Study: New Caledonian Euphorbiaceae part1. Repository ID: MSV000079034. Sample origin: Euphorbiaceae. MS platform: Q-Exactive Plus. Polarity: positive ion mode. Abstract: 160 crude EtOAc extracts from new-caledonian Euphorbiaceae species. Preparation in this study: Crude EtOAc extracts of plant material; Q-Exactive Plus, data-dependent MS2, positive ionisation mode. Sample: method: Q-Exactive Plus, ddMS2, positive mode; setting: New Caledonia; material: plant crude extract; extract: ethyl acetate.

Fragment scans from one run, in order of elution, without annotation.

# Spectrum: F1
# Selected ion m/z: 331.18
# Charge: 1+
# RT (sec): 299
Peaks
187.1120,"19"
188.1149,"35"
199.1115,"30"
200.1149,"49"
212.1150,"21"
214.0949,"15"
214.1304,"20"
215.1067,"26"
216.1098,"70"
224.1149,"18"
225.1270,"19"
226.1305,"61"
227.1062,"42"
228.1098,"100"
228.1438,"15"
229.1124,"15"
237.1227,"20"
239.1431,"15"
240.1460,"60"
241.1573,"14"
242.1250,"16"
242.1617,"51"
251.1413,"22"
252.1460,"81"
253.1493,"12"
254.1256,"30"
266.1617,"33"
268.1414,"29"
269.1502,"30"
270.1564,"89"
271.1599,"17"
279.1337,"12"
284.1721,"51"
294.1565,"48"
312.1671,"100"
313.1707,"19"

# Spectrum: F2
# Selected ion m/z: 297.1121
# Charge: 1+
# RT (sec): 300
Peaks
253.0853,"5"
264.0778,"8"
281.0804,"7"
282.0884,"76"
283.0914,"7"
297.1119,"100"

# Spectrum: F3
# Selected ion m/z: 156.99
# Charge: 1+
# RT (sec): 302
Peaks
74.9380,"29"
78.9975,"4"
92.9484,"10"
97.0079,"11"
106.9922,"24"
115.9642,"100"
125.0025,"36"
133.9745,"23"

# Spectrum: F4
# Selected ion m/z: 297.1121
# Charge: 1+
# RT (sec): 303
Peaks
253.0856,"3"
264.0771,"7"
267.0648,"2"
281.0802,"7"
282.0882,"69"
283.0914,"8"
297.1117,"100"

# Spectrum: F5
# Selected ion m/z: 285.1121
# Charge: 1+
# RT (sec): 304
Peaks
67.0547,"3"
116.9720,"3"
131.0490,"62"
132.0522,"3"
179.0704,"4"
181.0492,"100"
182.0525,"5"
233.8997,"7"
238.8783,"4"
285.1117,"71"

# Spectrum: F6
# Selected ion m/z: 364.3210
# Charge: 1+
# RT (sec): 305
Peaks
88.0761,"7"
91.0545,"100"
92.0579,"5"
102.0916,"4"
118.0863,"6"
242.2475,"14"
254.2472,"4"
256.2631,"51"
257.2661,"4"
272.2580,"36"
273.2606,"3"
364.3205,"30"

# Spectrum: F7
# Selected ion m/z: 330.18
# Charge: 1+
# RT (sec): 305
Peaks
243.1013,"100"
244.1046,"28"
268.2631,"11"

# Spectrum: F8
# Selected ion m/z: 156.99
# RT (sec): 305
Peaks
74.9380,"30"
78.9975,"5"
92.9484,"10"
97.0079,"11"
106.9922,"26"
115.9642,"100"
125.0025,"36"
133.9745,"22"

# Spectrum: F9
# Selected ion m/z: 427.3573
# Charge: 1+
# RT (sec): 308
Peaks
57.0704,"7"
67.0548,"7"
69.0704,"21"
81.0703,"67"
83.0860,"15"
85.0653,"8"
93.0703,"14"
95.0858,"100"
96.0891,"7"
97.1015,"8"
107.0859,"30"
109.1013,"42"
119.0855,"19"
121.1013,"24"
123.1170,"37"
133.1012,"19"
135.1168,"29"
137.1324,"80"
145.1011,"25"
147.1163,"24"
149.1324,"21"
157.1013,"7"
159.1167,"14"
161.1323,"17"
163.1478,"7"
171.1167,"18"
173.1324,"22"
175.1480,"18"
185.1329,"15"
187.1483,"17"
189.1634,"8"
191.1430,"15"
191.1789,"7"
199.1481,"13"
201.1640,"12"
213.1637,"6"

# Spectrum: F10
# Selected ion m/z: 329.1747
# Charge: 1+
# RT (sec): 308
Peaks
56.0501,"3"
60.0450,"12"
74.0605,"100"
75.0637,"3"
95.0856,"4"
227.1062,"5"
243.1012,"37"
251.1423,"3"
268.2630,"11"
311.1635,"4"

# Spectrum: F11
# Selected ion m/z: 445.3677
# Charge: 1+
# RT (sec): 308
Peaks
69.0703,"20"
71.0495,"28"
81.0702,"62"
83.0859,"11"
93.0701,"32"
95.0859,"100"
97.0647,"8"
99.0807,"20"
105.0701,"51"
107.0857,"62"
109.1014,"66"
119.0855,"53"
121.1011,"55"
123.1166,"29"
131.0856,"8"
133.1009,"46"
135.1169,"59"
137.1325,"9"
145.1009,"48"
147.1167,"50"
149.1325,"33"
159.1165,"45"
161.1324,"66"
163.1477,"46"
173.1320,"23"
175.1481,"48"
177.1640,"8"
179.1420,"7"
187.1482,"45"
189.1636,"60"
191.1789,"56"
201.1633,"49"
203.1793,"43"
205.1582,"10"
215.1782,"8"
217.1945,"7"

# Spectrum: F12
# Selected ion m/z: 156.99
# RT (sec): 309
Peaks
74.9380,"29"
78.9974,"3"
92.9484,"11"
97.0078,"10"
106.9921,"20"
115.9641,"100"
125.0024,"32"
133.9745,"22"

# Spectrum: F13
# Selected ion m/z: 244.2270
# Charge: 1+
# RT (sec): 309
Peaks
57.0705,"14"
62.0606,"100"
71.0861,"9"
81.0704,"3"
85.1015,"7"
95.0858,"9"
109.1014,"4"
116.9720,"4"
210.8840,"3"
226.2164,"5"
227.2004,"12"
233.9005,"3"
238.8792,"3"

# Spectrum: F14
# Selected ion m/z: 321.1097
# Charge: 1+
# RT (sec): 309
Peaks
61.0114,"5"
210.9573,"6"
267.7762,"6"
306.0851,"33"
321.1093,"100"

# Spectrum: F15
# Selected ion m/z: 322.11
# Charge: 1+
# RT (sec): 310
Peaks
59.9299,"8"
60.0923,"8"
64.0017,"8"
69.0705,"11"
95.0860,"14"
98.9254,"9"
106.0754,"9"
306.0852,"100"
307.0888,"44"
322.1129,"98"

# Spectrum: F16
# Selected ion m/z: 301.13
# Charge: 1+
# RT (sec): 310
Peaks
195.0653,"73"
196.0685,"100"
197.0703,"19"
301.1337,"5"

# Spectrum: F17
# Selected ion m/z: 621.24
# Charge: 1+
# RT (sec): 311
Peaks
306.0864,"4"
307.0908,"6"
321.1096,"84"
322.1131,"100"
323.1155,"19"

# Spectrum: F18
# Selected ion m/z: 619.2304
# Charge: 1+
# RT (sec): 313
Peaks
306.0879,"4"
321.1092,"100"
499.3540,"9"
585.2424,"3"

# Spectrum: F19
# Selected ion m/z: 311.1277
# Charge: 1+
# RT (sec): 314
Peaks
278.0933,"15"
281.0803,"50"
282.0837,"6"
296.1039,"100"
297.1071,"12"
311.1273,"96"

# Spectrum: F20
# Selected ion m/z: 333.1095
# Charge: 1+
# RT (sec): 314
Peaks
275.1082,"5"
286.8549,"5"
318.0858,"100"
318.1227,"3"
319.0888,"14"
333.1095,"44"

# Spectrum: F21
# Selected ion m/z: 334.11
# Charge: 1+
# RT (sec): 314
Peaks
318.0858,"100"
319.0886,"32"
334.1141,"15"

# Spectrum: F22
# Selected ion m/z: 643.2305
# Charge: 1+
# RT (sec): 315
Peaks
318.0859,"32"
319.0894,"8"
333.1095,"100"
334.1128,"33"

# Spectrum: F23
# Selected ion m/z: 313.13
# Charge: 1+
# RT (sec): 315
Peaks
279.0969,"18"
280.1001,"4"
281.0805,"7"
282.0839,"55"
283.0862,"11"
296.1024,"8"
297.1074,"100"
298.1100,"23"
313.1335,"23"

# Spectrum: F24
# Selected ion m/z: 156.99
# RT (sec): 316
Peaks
74.9380,"30"
78.9974,"3"
92.9484,"10"
97.0079,"8"
106.9921,"20"
115.9641,"100"
125.0025,"28"
133.9745,"22"

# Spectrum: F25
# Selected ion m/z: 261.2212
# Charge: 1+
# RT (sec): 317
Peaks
55.0548,"15"
57.0704,"10"
67.0548,"45"
69.0705,"20"
79.0547,"49"
81.0703,"69"
83.0858,"12"
85.0650,"11"
91.0544,"12"
93.0701,"100"
95.0858,"49"
99.0807,"12"
105.0702,"26"
107.0857,"86"
109.1012,"32"
119.0856,"28"
121.1011,"87"
122.1044,"10"
123.1168,"9"
131.0853,"16"
133.1012,"32"
135.1167,"78"
145.1010,"29"
147.1164,"23"
149.1324,"59"
159.1166,"17"
161.1321,"27"
163.1478,"53"
173.1322,"25"
175.1474,"10"
177.1634,"12"
187.1475,"20"
192.9616,"6"
215.1793,"8"
243.2107,"58"
261.2211,"69"

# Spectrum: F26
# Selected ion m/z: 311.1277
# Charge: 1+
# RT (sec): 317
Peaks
98.0969,"3"
278.0936,"14"
281.0803,"51"
282.0836,"5"
296.1038,"100"
297.1070,"12"
311.1273,"95"

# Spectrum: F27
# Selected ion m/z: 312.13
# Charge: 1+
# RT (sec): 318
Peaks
98.0970,"4"
278.0932,"18"
279.0969,"7"
281.0802,"57"
282.0839,"17"
296.1038,"100"
297.1071,"40"
312.1306,"37"

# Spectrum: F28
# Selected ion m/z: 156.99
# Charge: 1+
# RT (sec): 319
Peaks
74.9380,"29"
92.9483,"11"
97.0078,"8"
106.9920,"18"
115.9641,"100"
125.0024,"27"
133.9744,"23"

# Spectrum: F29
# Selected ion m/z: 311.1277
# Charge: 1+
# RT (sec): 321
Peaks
64.0085,"18"
98.0966,"25"
209.1171,"9"
278.0931,"11"
281.0804,"47"
282.0837,"6"
296.1036,"97"
297.1068,"12"
311.1271,"100"

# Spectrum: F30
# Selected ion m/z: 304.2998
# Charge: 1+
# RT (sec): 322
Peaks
58.0657,"33"
91.0545,"100"
92.0579,"4"
212.2369,"57"
213.2401,"4"
304.2992,"71"
